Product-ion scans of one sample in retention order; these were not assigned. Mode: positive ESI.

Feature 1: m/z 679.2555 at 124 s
365.138;100
337.105;44
366.139;25
339.106;4
338.109;4
365.064;3
228.914;3
467.056;3
491.486;3
377.024;3
663.023;2
136.934;2
436.955;2
661.853;2
587.900;2
632.098;2
558.640;2
268.029;2

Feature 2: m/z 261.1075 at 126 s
261.110;100
142.018;10
242.169;10
237.136;8
96.052;7
204.054;7
183.139;6
233.074;6
247.070;6
242.986;5
131.087;5
149.134;5
228.008;5
246.085;4

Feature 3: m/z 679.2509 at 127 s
365.135;100
337.103;61
366.141;23
338.108;15
339.110;4
365.039;4
397.951;3
219.033;3
532.301;3
295.088;2
185.079;2
403.043;2
614.004;2
243.102;2
319.936;2
647.009;2
193.994;2
267.868;2

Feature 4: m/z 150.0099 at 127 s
105.034;100
106.038;28
95.052;27
99.003;10
123.028;9
105.011;8
130.965;6
146.033;5

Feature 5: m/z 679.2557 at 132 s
365.136;100
337.105;71
366.145;11
338.106;9
367.139;5
365.016;4
336.328;3
409.476;3
174.867;3
451.078;3
546.921;3
339.130;3
657.831;2
480.846;2
190.032;2
497.129;2

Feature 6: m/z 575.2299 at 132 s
365.137;100
337.102;52
261.111;47
338.113;31
366.146;18
327.062;12
524.347;12
293.059;11
453.922;11
262.118;11
201.005;11
283.946;11
379.032;10
569.044;9
475.461;9
535.947;9
572.947;9
241.150;8

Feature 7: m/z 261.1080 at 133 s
261.112;100
235.052;12
259.118;11
247.054;7
158.058;7
240.115;7
139.109;7
84.957;6
163.072;6
160.024;6
238.067;6
178.962;5
238.925;5

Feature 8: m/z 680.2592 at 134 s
365.136;100
337.107;75
366.140;23
338.109;19
206.132;4
506.448;4
338.051;3
577.513;3
585.436;3
440.050;3
515.958;3
365.053;3
491.844;3
631.639;3
430.708;2
473.399;2
243.102;2
558.928;2

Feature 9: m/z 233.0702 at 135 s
105.034;100
209.065;39
200.062;31
173.008;21
179.007;19
181.041;19
163.027;19
215.018;18
196.993;17
98.985;16
148.006;15
99.081;13

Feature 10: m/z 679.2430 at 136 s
365.135;100
337.104;62
366.140;17
338.114;12
669.307;3
359.254;3
518.433;3
367.176;3
517.420;3
635.206;3
338.024;3
392.072;2
483.370;2
332.140;2
468.060;2
538.720;2
339.267;2
545.379;2

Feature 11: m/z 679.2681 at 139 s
365.136;100
337.107;60
366.143;16
338.107;14
479.081;3
337.052;2
505.118;2
311.159;2
483.062;2
243.096;2
392.870;2
423.971;2
446.924;2

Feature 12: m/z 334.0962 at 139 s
149.059;100
334.098;14
150.065;10
105.034;8
230.898;3
81.914;3
106.036;3
305.882;3
153.086;3
265.220;3
273.085;2
332.231;2
285.067;2
286.080;2
169.001;2
206.137;2
311.042;2

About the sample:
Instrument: maXis
Run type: blank
Project: Danone fermentation study
Keywords: fecal, fermentation, fermented foods
